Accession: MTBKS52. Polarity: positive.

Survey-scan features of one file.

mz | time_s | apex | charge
158.965 | 37 | 1.4e2 | -
223.988 | 42 | 9.2e2 | -
111.012 | 42 | 3.8e2 | -
225.991 | 42 | 3.4e2 | -
382.932 | 42 | 2.8e2 | -
640.880 | 42 | 2.6e2 | -
638.887 | 42 | 1.9e2 | -
383.933 | 42 | 1.5e2 | -
202.973 | 42 | 1.4e2 | -
201.981 | 42 | 1.2e2 | -
110.001 | 43 | 1.1e3 | -
200.976 | 43 | 3.8e2 | -
151.038 | 43 | 3.6e2 | -
224.992 | 43 | 3.2e2 | -
384.930 | 43 | 2.2e2 | -
112.009 | 43 | 3.8e2 | -
128.023 | 43 | 2.4e2 | -
114.990 | 43 | 1.6e2 | -
140.965 | 44 | 2.6e2 | -
494.815 | 46 | 5.9e2 | -
258.901 | 46 | 4.6e2 | -
410.852 | 46 | 2.9e2 | -
562.800 | 46 | 2.7e2 | -
746.704 | 46 | 1.7e2 | -
242.934 | 46 | 1.2e2 | -
426.825 | 47 | 4.6e2 | -
512.786 | 47 | 2.4e2 | -
982.603 | 47 | 1.1e2 | -
290.849 | 47 | 2.1e3 | -
274.873 | 47 | 1.4e3 | -
122.925 | 47 | 1.2e3 | -
190.913 | 47 | 5.2e2 | -
442.798 | 47 | 3.8e2 | -
276.874 | 47 | 3.5e2 | -
358.837 | 47 | 2.2e2 | -
342.863 | 47 | 1.2e2 | -
348.822 | 47 | 1.2e2 | -
206.886 | 48 | 1.5e3 | -
208.889 | 48 | 4.1e2 | -
678.714 | 48 | 1.9e2 | -
212.850 | 49 | 1.9e2 | -
171.020 | 49 | 4.5e2 | -
104.107 | 49 | 4.3e2 | -
133.062 | 49 | 2.1e2 | -
147.077 | 50 | 8.1e2 | -
130.048 | 51 | 5.4e2 | -
258.111 | 51 | 4.7e2 | -
102.058 | 51 | 1.2e2 | -
177.066 | 52 | 1.6e2 | -
215.021 | 52 | 1.5e2 | -
138.056 | 53 | 4.8e2 | -
159.055 | 53 | 9.8e1 | -
263.019 | 55 | 4.4e2 | -
247.045 | 55 | 3.0e2 | -
276.127 | 55 | 2.2e2 | -
116.070 | 56 | 5.4e2 | -
543.136 | 56 | 8.5e2 | -
325.114 | 56 | 7.6e2 | -
382.087 | 56 | 7.1e2 | -
383.084 | 56 | 5.9e2 | -
490.182 | 56 | 5.8e2 | -
723.202 | 56 | 4.1e2 | -
527.167 | 56 | 4.0e2 | -
366.109 | 56 | 3.4e2 | -
707.230 | 57 | 9.3e2 | -
127.041 | 57 | 2.9e2 | -
145.054 | 57 | 2.2e2 | -
664.119 | 57 | 1.1e2 | -
157.016 | 59 | 1.6e2 | -
230.993 | 59 | 1.0e2 | -
118.087 | 61 | 1.8e2 | -
338.103 | 64 | 1.9e2 | -
277.966 | 66 | 9.9e1 | -
338.106 | 67 | 1.9e2 | 1
177.043 | 72 | 1.4e2 | -
118.089 | 77 | 2.4e2 | -
348.073 | 78 | 2.0e2 | -
161.095 | 79 | 1.3e2 | -
338.100 | 79 | 9.9e2 | -
339.111 | 79 | 1.8e2 | -
150.060 | 86 | 1.1e2 | -
308.089 | 87 | 1.3e3 | 1
309.099 | 87 | 2.6e2 | -
227.019 | 89 | 3.6e2 | -
169.015 | 89 | 2.0e2 | -
242.995 | 89 | 1.6e2 | -
437.978 | 90 | 6.5e2 | -
215.017 | 90 | 4.4e2 | -
129.020 | 90 | 4.2e2 | -
157.017 | 90 | 1.1e2 | -
139.006 | 90 | 2.2e2 | -
230.994 | 90 | 1.2e2 | -
147.030 | 90 | 1.1e2 | -
165.056 | 99 | 3.2e2 | -
123.046 | 99 | 2.2e2 | -
141.963 | 102 | 9.8e1 | -
322.087 | 102 | 1.2e2 | -
141.962 | 109 | 1.1e2 | -
182.081 | 112 | 7.8e2 | -
165.057 | 112 | 3.1e2 | -
